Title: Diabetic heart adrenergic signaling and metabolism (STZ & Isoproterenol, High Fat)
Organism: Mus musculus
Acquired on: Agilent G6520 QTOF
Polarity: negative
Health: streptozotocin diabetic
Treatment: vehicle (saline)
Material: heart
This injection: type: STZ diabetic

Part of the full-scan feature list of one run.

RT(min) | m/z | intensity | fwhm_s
5.00 | 237.136 | 3.7e3 | 16
5.00 | 271.214 | 3.1e3 | 24
5.00 | 211.068 | 1.9e3 | 53
5.00 | 793.502 | 1.5e3 | 9
5.00 | 361.220 | 1.3e3 | 22
5.00 | 173.976 | 9.9e2 | 13
5.00 | 442.120 | 9.0e2 | 27
5.02 | 269.202 | 4.8e3 | 14
5.02 | 98.000 | 1.7e3 | 34
5.02 | 474.175 | 1.2e3 | 14
5.02 | 380.073 | 8.8e2 | 23
5.04 | 898.459 | 2.3e3 | 59
5.04 | 751.429 | 1.0e3 | 25
5.04 | 300.075 | 9.5e2 | 53
5.04 | 214.054 | 9.3e2 | 24
5.04 | 193.111 | 8.3e2 | 7
5.04 | 1069.578 | 8.2e2 | 32
5.05 | 228.069 | 4.2e3 | 42
5.07 | 311.207 | 4.5e3 | 28
5.07 | 251.158 | 2.0e3 | 17
5.07 | 264.045 | 1.4e3 | 36
5.09 | 213.952 | 4.7e3 | 12
5.09 | 168.997 | 2.6e3 | 38
5.09 | 474.166 | 1.1e3 | 7
5.09 | 168.011 | 1.1e3 | 14
5.09 | 1033.605 | 9.0e2 | 25
5.10 | 978.944 | 3.5e3 | 10
5.10 | 301.074 | 1.1e3 | 37
5.12 | 995.551 | 1.6e3 | 51
5.12 | 241.194 | 1.4e3 | 8
5.12 | 1088.634 | 1.3e3 | 58
5.12 | 318.048 | 1.0e3 | 20
5.13 | 183.127 | 1.5e3 | 25
5.13 | 958.207 | 8.3e2 | 11
5.15 | 994.550 | 1.5e3 | 57
5.15 | 150.032 | 1.1e3 | 26
5.15 | 738.505 | 8.6e2 | 6
5.17 | 353.326 | 2.5e3 | 39
5.17 | 751.437 | 1.2e3 | 22
5.17 | 739.511 | 1.0e3 | 13
